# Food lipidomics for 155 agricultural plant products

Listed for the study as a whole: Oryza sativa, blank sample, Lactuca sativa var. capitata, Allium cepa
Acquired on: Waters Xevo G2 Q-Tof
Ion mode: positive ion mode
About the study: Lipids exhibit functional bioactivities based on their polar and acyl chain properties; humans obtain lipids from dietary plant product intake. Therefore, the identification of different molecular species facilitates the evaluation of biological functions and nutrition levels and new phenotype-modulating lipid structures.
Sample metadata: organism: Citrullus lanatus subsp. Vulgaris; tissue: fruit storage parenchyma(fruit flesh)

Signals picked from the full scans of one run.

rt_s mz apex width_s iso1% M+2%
167 213.143 3.1e2 2 - -
167 632.492 3.0e2 2 - -
167 338.344 3.4e2 3 - -
168 632.469 8.9e2 2 - -
168 171.149 8.0e2 7 - -
168 633.482 5.8e2 2 27 -
168 149.026 3.7e2 3 - -
168 587.457 7.0e2 6 - -
168 628.476 4.3e2 3 - -
168 349.270 4.3e2 2 - -
168 155.118 3.0e2 3 - -
168 156.139 4.1e2 5 - -
168 610.443 3.1e2 2 - -
169 284.297 1.0e3 2 - -
169 128.109 6.7e2 8 - -
169 149.021 4.4e2 3 - -
169 605.466 6.0e2 2 - -
170 139.122 5.2e2 2 - -
170 627.468 3.9e2 2 - -
170 129.109 3.9e2 2 - -
170 151.125 4.0e2 5 - -
170 600.413 1.0e3 1 - -
170 329.329 3.8e2 3 - -
170 567.389 4.7e2 2 - -
170 183.148 3.9e2 2 - -
170 633.475 2.9e2 2 - -
171 199.172 4.8e2 3 - -
171 662.499 4.7e2 1 - -
171 311.238 5.2e2 2 - -
171 279.164 3.9e2 2 - -
171 648.472 3.4e2 4 - -
171 445.395 1.1e3 3 - -
171 444.375 7.6e2 2 - -
171 171.147 7.1e2 2 - -
171 566.388 6.7e2 1 - -
171 163.144 5.7e2 2 - -
172 431.382 1.1e3 2 - -
172 678.455 7.7e2 2 28 -
172 211.169 7.2e2 3 - -
172 417.373 4.4e2 3 - -
